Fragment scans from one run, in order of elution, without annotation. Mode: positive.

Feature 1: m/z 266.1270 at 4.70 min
strong (>30%): 182.0328 163.0069 191.0349 154.0021 219.0535 210.0604 238.0944 114.0057 140.0040
medium (5-30%): 89.0212 238.0687 90.0278 141.0081 238.7770 238.1273 105.0370 167.0587 223.2293

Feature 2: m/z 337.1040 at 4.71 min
strong (>30%): 337.1040
medium (5-30%): 335.2179
weak (<5%): 269.1381 163.0738 127.0716 305.7989 171.1038 269.1067 143.0955 317.1969 95.0516 194.1512 335.2856 99.0792 179.0854 116.9823 157.0849 167.0742

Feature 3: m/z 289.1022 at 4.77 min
strong (>30%): 289.1032
medium (5-30%): 244.0337 81.0136 245.0573 167.1080 273.1826 113.0880 109.0677 249.1080 99.9854 223.1362 232.1031 243.1892 193.1181 210.0045 265.0543 267.0537

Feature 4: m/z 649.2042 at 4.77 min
strong (>30%): 337.1038
medium (5-30%): 338.1074 335.0899
weak (<5%): 339.1119 647.3175 365.1344 471.2638 280.9241

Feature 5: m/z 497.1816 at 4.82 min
strong (>30%): 497.1747 233.0814
medium (5-30%): 337.0982 261.1109 495.2014 381.0969 458.5364 262.1140 495.2591 297.9473 181.1878 109.0628 197.0182 382.0922 343.1740 160.9952 216.0618 291.1591

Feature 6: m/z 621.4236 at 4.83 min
strong (>30%): 621.4186
medium (5-30%): 337.1034 619.3962 308.0934 305.1763 246.9197 307.0757 366.1639 174.9990 365.1375 339.1086 265.1540 534.5220 541.0228 603.3688 434.0976 554.3228 133.0643

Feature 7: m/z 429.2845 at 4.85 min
strong (>30%): 429.2807
medium (5-30%): 427.1747 243.1839 275.2051 309.1021 148.1157 333.1430 133.0637 297.1480 351.2030 395.0074 306.1044 149.0563 286.1146 393.2564 394.7794 119.0861 333.2581

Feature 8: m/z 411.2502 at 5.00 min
strong (>30%): 411.2549
medium (5-30%): 409.2409 119.0841 408.6993
weak (<5%): 207.0687 409.2771 305.0773 187.1124 258.9356 309.1472 330.0468 172.1169 251.0645 409.1723 149.0582 327.2703 374.2787 91.0551

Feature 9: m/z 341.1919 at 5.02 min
strong (>30%): 163.0768 341.1908 339.1081
medium (5-30%): 224.9977 288.0812 322.1928 253.8824 105.0336 135.1230 323.2203 105.0687 318.1755 196.0002 97.1026 322.1379 339.2205 339.1575 296.0688

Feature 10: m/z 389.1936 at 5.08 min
strong (>30%): 389.1958
medium (5-30%): 233.0860 259.0926 309.1920
weak (<5%): 359.0302 344.6519 307.1016 325.2538 93.0680 100.9891 149.0957 349.1133 387.2854 174.9890 249.0544 215.0598 268.9937 149.0290

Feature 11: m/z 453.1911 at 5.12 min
strong (>30%): 453.1859
medium (5-30%): 450.2985 128.0615 321.0085 451.2690 353.2480 192.1455 414.9032 435.5170 208.1400 240.0084 324.1710 160.9956 142.9823 358.8775
weak (<5%): 117.0668 322.2471 427.9895

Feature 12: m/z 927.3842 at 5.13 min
strong (>30%): 927.3879 923.0174 867.3672
medium (5-30%): 924.0129 868.3388 687.3013 181.0956 205.0988 169.1084 425.2377 212.9168 677.9628 454.9512 747.3145 117.0681 175.1115 508.2438 247.1442

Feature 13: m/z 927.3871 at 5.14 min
strong (>30%): 927.3886 923.0151
medium (5-30%): 868.3749 867.3770 924.0209 807.3556 747.3439 342.9193 285.1835 337.1035 677.9724 867.3228 925.0288 195.1153 139.1753 791.3026 421.2335 488.1358

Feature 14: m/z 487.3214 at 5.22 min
strong (>30%): 487.3263
medium (5-30%): 290.9282 173.1276 158.0988 131.0721 299.2680 446.2502 192.9103 225.1400 291.3366 445.2820 143.0683 239.1742 261.0653 422.2964 470.3137 261.1425 311.0834

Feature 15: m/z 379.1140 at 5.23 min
strong (>30%): 379.1121
medium (5-30%): 311.1227 359.2552 359.2918 144.0848 179.1051 377.2327 127.1095
weak (<5%): 222.1582 149.0949 310.0409 228.1130 121.0979 298.1656 373.1560 341.2744 251.1775 345.0547

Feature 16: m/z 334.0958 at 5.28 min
strong (>30%): 149.0592
medium (5-30%): 334.0961 150.0624 105.0334
weak (<5%): 215.0225

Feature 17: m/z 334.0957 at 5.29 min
strong (>30%): 149.0589
medium (5-30%): 334.0959 105.0333 150.0624
weak (<5%): 215.0227 197.0117 179.0012

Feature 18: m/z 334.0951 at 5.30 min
strong (>30%): 149.0592
medium (5-30%): 334.0966 150.0628 105.0332
weak (<5%): 215.0231 197.0110

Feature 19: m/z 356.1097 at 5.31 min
strong (>30%): 149.0585
medium (5-30%): 356.1104 105.0338 197.0140 150.0610 311.0697
weak (<5%): 215.0281 217.0599 160.9948 163.0113 95.0467 91.0570 121.0717 149.0896 219.1218 238.1848 213.1657 181.0369

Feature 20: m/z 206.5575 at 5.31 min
strong (>30%): 105.0332
medium (5-30%): 204.0564 106.0359 195.0549 196.9784 178.9989 197.0105 77.0423 160.9924 149.0727 150.9822 135.0467 203.0147 199.0103 180.0038 124.0839 110.9479 196.7802

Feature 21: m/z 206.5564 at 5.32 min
strong (>30%): 105.0342 197.0116
medium (5-30%): 204.0533 195.0500 179.0004 168.9945 106.0368 160.9906 195.0074
weak (<5%): 149.1240 123.0818 77.0372 174.0559 148.0885 164.9605 132.9725 195.7639 107.0497

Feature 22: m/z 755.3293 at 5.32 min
strong (>30%): 441.2102 337.1049 440.2816
medium (5-30%): 299.2553 442.2207 441.2810 338.1093 379.2279 377.2385 428.2585 444.2142 105.0453 443.2105 422.2673 155.1130 441.0765 459.0493 197.0202

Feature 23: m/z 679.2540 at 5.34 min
strong (>30%): 365.1354 337.1054
medium (5-30%): 366.1403 338.1068 361.2311
weak (<5%): 677.4576 363.1235 367.1414 362.2304 226.9561 337.2763 339.1079

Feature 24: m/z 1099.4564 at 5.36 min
strong (>30%): 1099.4630
medium (5-30%): 337.1006 1039.4435 739.3352 979.4247 418.2467 477.2567 919.4048 980.4132 223.1512 1040.4469 417.2352 247.1419 279.1726 786.9301 165.0748 91.0877 435.2891

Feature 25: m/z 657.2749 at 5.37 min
strong (>30%): 339.1100 337.1043 338.1089 340.1116
medium (5-30%): 343.1531 655.2978 340.1853 339.0685 526.2122
weak (<5%): 345.1730 498.7267 624.7175 292.2240 341.1102 619.2318 599.3683 441.1684 528.1570

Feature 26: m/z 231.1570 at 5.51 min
strong (>30%): 101.0234
medium (5-30%): 157.0872
weak (<5%): 155.0348 197.0058 180.9747 158.0335 158.0881 105.0364 81.0361 154.1001

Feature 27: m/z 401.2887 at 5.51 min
strong (>30%): 401.2886
medium (5-30%): 399.2553 399.3205 361.1341 95.0900 399.0782 187.0290 276.1787 207.0700 142.9373 324.0875 332.1842 266.1215 279.2338
weak (<5%): 97.0979 185.0690 296.2909 303.1430

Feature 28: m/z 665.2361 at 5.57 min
strong (>30%): 351.1197 337.1036
medium (5-30%): 352.1229 338.1094
weak (<5%): 353.1221

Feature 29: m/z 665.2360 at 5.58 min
strong (>30%): 351.1204 337.1045
medium (5-30%): 352.1225 338.1076
weak (<5%): 353.1233 339.1125 335.1306 663.3265

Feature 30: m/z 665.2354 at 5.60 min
strong (>30%): 351.1203 337.1035
medium (5-30%): 352.1230 338.1098
weak (<5%): 339.1100 663.4287 353.1305

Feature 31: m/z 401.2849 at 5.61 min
strong (>30%): 401.2886
weak (<5%): 399.3048 399.0815 345.1432 385.3045 399.2065 197.0034 362.1494 289.0050 399.2640 292.0244 144.9563 195.1727 320.2024 333.9461 399.1423 177.0522 305.0083

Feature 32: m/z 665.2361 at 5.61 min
strong (>30%): 351.1194 337.1048
medium (5-30%): 338.1090 352.1226 663.4332
weak (<5%): 661.8869 133.0861 339.1084 353.1264 663.3333 605.3463 662.3856 292.1700 377.8486 89.0603 231.0908 267.1491 570.3286

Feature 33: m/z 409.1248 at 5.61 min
strong (>30%): 409.1286
medium (5-30%): 407.1470 149.0580 202.1513 236.1649 390.6552 133.1042 350.0965 330.3001 369.0409 366.8809 388.6536 235.0844 273.1329 148.0799 80.0230 95.0850 198.9066

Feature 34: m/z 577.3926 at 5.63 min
strong (>30%): 577.3948 337.1031
medium (5-30%): 261.1107 338.1095 365.1350 268.1529 278.0449 107.9692 146.0975 175.0961 477.1571 85.0654 271.2336 338.0713 483.9303
weak (<5%): 95.0474 133.0882 179.1225

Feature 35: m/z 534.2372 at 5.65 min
strong (>30%): 149.0592 307.1167
medium (5-30%): 193.0858 531.3702 437.2628 363.1809 150.0625 447.7238 531.3071 358.9085 374.6819 261.1166 407.0972 447.0174 113.0599 125.0622 230.9339 105.0343

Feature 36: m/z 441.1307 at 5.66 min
strong (>30%): 441.1298
medium (5-30%): 177.1588 109.0910 429.1871 439.3700 439.2732 417.2560 181.0832 399.0833 283.1804 328.1827 216.1822 301.8259 404.0646 213.0878 147.1782 189.1639 197.1278

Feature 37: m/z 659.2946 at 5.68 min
strong (>30%): 345.1807
medium (5-30%): 337.1012 346.1816 338.1057 289.1213
weak (<5%): 347.1866 89.0579 657.3592 261.1494 646.0470 164.9332 405.2044 335.2206 119.9020 324.7862

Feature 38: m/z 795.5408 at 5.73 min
strong (>30%): 795.5421
weak (<5%): 269.0076 791.5920 115.0780 169.1033 366.2845 792.5581 337.1016 412.3264 266.9027 701.6499 120.0812 121.0698 226.9725 447.9087 451.2249 551.7668 792.4097

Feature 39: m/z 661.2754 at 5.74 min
strong (>30%): 347.1568 337.1037
medium (5-30%): 348.1579 365.1367 291.1015 512.3077 345.1892 280.8934 397.2609 438.3559 346.1848 440.3798 164.9231 273.1060 235.0273 629.0229 226.1374 473.1562

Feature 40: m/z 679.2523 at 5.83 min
strong (>30%): 337.1042 365.1357
medium (5-30%): 338.1072 366.1404 676.4045
weak (<5%): 676.9067 677.4044 339.1135 367.1437

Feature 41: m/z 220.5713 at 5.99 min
strong (>30%): 105.0324 163.0761 215.0232 209.0656
medium (5-30%): 197.0119 218.0677 168.9936 106.0330 160.9891 179.0043 95.0859 167.0100 210.0647 145.1029 219.0268 208.9978 172.1204 143.0955

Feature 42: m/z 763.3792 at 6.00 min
strong (>30%): 421.2310 365.1375
medium (5-30%): 422.2349 321.1453 423.2399 366.1424 419.1895
weak (<5%): 437.0844 423.0948 427.1051 221.0563 435.0857 146.9814 436.0856

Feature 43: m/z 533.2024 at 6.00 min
strong (>30%): 362.1287
medium (5-30%): 163.0752 503.1380 363.1321 105.0334 399.1077 197.0134 504.1409
weak (<5%): 521.1447 301.1073 215.0237 381.1004

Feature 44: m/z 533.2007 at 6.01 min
strong (>30%): 362.1277
medium (5-30%): 163.0751 503.1399 363.1310 399.1133 105.0331 521.1501
weak (<5%): 215.0226 197.0124 504.1413 301.1098 364.1266 319.0470 160.9889 179.0014 400.1123

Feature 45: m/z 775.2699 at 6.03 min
strong (>30%): 365.1353
medium (5-30%): 771.9567 366.1395 771.4636 772.4692 367.1448
weak (<5%): 772.9772 771.7877 437.2061 291.2253 771.3625 497.0889 89.0580

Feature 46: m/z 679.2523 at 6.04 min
strong (>30%): 365.1352 337.1033
medium (5-30%): 366.1383 338.1086
weak (<5%): 177.1128 89.0598 654.3825 367.1388 133.0855 654.0545 654.7139

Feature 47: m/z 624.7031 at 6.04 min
strong (>30%): 624.7025 365.1355
medium (5-30%): 366.1366 623.0475 133.0854 177.1114 89.0592 617.3750 188.1052 617.7088
weak (<5%): 333.2186 166.0885 247.2079 622.6974 144.0806 451.2267 291.2342 85.1010

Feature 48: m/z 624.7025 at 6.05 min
strong (>30%): 624.7015 365.1351
medium (5-30%): 623.0439 89.0603 366.1396 133.0857 177.1116
weak (<5%): 210.1158 451.2303 617.7060 407.2055 365.0919 311.2044 221.1370 621.7417 617.3737 166.0885 622.6925

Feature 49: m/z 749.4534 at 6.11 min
strong (>30%): 749.4498
medium (5-30%): 746.9727 747.4738 133.0853
weak (<5%): 177.1119 89.0600 738.4573 221.1387 247.2047 738.9631 243.1520 265.1647 291.2302 165.0891 85.1016 131.0707 144.0770 199.1252

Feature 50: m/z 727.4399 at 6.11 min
strong (>30%): 727.4371
medium (5-30%): 724.9583 725.4609 133.0844 89.0598
weak (<5%): 177.1113 247.2046 716.4498 221.1385 291.2312 121.0647 684.3835 243.1515 451.2274 717.4602 165.0892 265.1657 199.1253

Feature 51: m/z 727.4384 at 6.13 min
strong (>30%): 727.4362
medium (5-30%): 724.9588 725.4617
weak (<5%): 133.0855 177.1113 89.0593 716.4443 221.1380 716.9479 247.2054 291.2329 243.1521 717.4489 265.1650 407.2078 166.0916 87.0440 155.0989

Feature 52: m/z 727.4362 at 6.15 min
strong (>30%): 727.4365
medium (5-30%): 724.9601 725.4600
weak (<5%): 133.0844 89.0599 177.1116 716.9451 716.4442 221.1384 291.2303 451.2277 247.2058 166.0893 419.2253 331.1704 117.0906 661.4024 121.0643

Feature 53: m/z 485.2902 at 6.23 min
strong (>30%): 485.2908
medium (5-30%): 89.0594
weak (<5%): 133.0856 85.0997 177.1125 474.3029 121.0628 411.2296 210.1202 451.2288 144.0724 165.0912 291.2249 209.1158 483.2632 146.0945 122.0594 482.8124

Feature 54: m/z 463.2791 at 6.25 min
strong (>30%): 463.2784
medium (5-30%): 461.2720
weak (<5%): 419.2475 89.0585 333.2248 389.2154 460.7895 121.0628 460.3262 120.0948 142.0643 283.1756 433.1850 177.1084 250.1632 347.1679 430.7736 81.0333

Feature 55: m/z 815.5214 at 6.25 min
strong (>30%): 815.5131
weak (<5%): 729.4060 811.5590 730.3999 813.5227 221.1385 813.0051 199.0961 375.1956 133.0851 811.3782 778.4825 89.0575 166.0868 463.2573 811.9773 780.9763 479.2503

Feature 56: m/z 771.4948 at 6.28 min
strong (>30%): 771.4863
weak (<5%): 734.4425 177.1126 769.3547 767.5183 768.5296 768.9965 133.0840 769.4666 686.3782 419.2252 768.4637 713.4069 734.9408 769.9867 297.2028 379.1363 448.8030

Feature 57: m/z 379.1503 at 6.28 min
strong (>30%): 379.1513
medium (5-30%): 319.2228 155.0937
weak (<5%): 111.0403 341.2039 215.1497 359.2216 176.9843 82.9433 255.2351 295.1483 326.8912 150.0639 219.0397 257.1087 109.0996 261.1175 273.1386

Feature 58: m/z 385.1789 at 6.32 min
strong (>30%): 385.1779
medium (5-30%): 133.0861
weak (<5%): 228.1282 264.9249 85.0986 317.1297 99.1158 383.1886 243.1314 383.3020 316.8665 341.2118 342.2115

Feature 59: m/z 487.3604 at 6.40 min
strong (>30%): 487.3601
medium (5-30%): 485.3453
weak (<5%): 89.0647 482.9205 268.7200 453.2966 453.8000 484.9257 173.0046 163.0238 227.2297 166.0867 396.2262 415.2832 120.9697 217.1093 373.3293 145.0987

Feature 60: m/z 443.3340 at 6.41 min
strong (>30%): 443.3361
medium (5-30%): 441.3187
weak (<5%): 89.0607 387.1507 166.0905 80.9480 143.0783 133.0875 331.0863 357.2319 385.1826 246.1933 206.1287 277.0452 423.3166 85.1016 301.2178 426.2997

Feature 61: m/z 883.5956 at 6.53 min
strong (>30%): 883.5962
weak (<5%): 879.6516 880.6441 881.5900 133.0860 337.1068 796.5484 344.2211 881.6573 333.1956 797.5560

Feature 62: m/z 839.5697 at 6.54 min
strong (>30%): 839.5707
weak (<5%): 835.6216 836.6212 133.0841 89.0591 837.6205

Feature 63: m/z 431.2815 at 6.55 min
strong (>30%): 431.2811 429.3183
weak (<5%): 89.0607 177.1104 155.0994 199.1238 133.0850 146.0939 327.2014

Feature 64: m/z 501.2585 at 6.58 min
strong (>30%): 501.2610
medium (5-30%): 445.1995 498.3193 371.1196 427.1879 215.0442 325.2053 233.0522
weak (<5%): 401.2073 271.0714 446.2068 499.3661 133.0851 498.2687 275.2706 345.1391 399.1954 270.9582

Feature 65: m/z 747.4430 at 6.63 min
strong (>30%): 445.2327
medium (5-30%): 446.2361 389.1686
weak (<5%): 447.2400 315.0968 259.0332 179.0681 333.1064

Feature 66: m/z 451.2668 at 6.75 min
strong (>30%): 451.2679
medium (5-30%): 449.2480
weak (<5%): 232.1292 449.2862 351.6924 348.2208 395.2101 144.0791 351.1959 380.0827 167.1098 184.9903 207.1326 212.1508 149.0194 233.1494 419.3322 448.3562

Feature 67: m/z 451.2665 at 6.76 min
strong (>30%): 451.2684
medium (5-30%): 449.2539
weak (<5%): 431.3120 435.3741 439.7351 212.1368 349.0913 233.1449 254.1273 351.2038 188.1053 432.3129 337.1075 95.0850 434.3488 370.3122 181.8861 173.0753

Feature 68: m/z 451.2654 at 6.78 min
strong (>30%): 451.2677
weak (<5%): 352.1476 352.1763 436.3760 449.2502 131.0317 247.1624 209.0382 354.2680 370.2983 140.0698 164.9287 179.1032 216.9122 396.2065 395.2109 435.3311 89.0603

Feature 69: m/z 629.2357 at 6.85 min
strong (>30%): 629.2324
medium (5-30%): 409.1233 261.1093 325.2040 326.2076
weak (<5%): 508.2031 626.0047 311.2586 261.1345 337.0973 411.3103 611.4745 123.8639 338.1097 627.3885 282.2639 415.2522 90.9784

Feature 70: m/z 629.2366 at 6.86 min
strong (>30%): 629.2362
medium (5-30%): 325.1975 409.1226 507.2008 261.1105 338.1074
weak (<5%): 410.1291 133.0829 611.4730 261.0764 163.0755 613.5913 627.3668 612.4734 337.1067 262.1110 626.6664 409.0359

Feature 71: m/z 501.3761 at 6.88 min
strong (>30%): 501.3766 499.3757
weak (<5%): 498.3775 498.2812 124.0827 89.0579 482.4154 241.1505 205.0173 481.4065 189.1024 191.0635 383.1463 493.8363 153.0900 435.3131 95.0854 274.1678

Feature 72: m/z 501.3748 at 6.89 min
strong (>30%): 501.3766 499.3735
medium (5-30%): 226.9528
weak (<5%): 498.2826 395.7206 426.6903 133.0857 128.9522 257.2357 454.1316 495.3181 239.1210 468.3022 297.2084 430.9046 273.1744 331.9546 131.0857

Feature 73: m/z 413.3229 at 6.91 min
strong (>30%): 413.3227
medium (5-30%): 411.3068
weak (<5%): 339.2719 369.3067 140.0756 101.0695 276.9342 124.9991 149.1205 353.0177 164.9299 397.3160 127.0611 233.0915 343.2285 344.0315 149.0555 184.0763

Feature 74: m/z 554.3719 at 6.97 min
strong (>30%): 554.3708
weak (<5%): 215.1470 511.8677 551.6357 117.0895 524.9609 81.0309 124.0111 543.3961 115.0821 462.1831 521.3567 492.1327 216.9167 239.0807 244.1633 339.1221 550.6221

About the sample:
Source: Homo sapiens
MS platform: maXis
Material: feces
Title: Danone fermentation study
Accession: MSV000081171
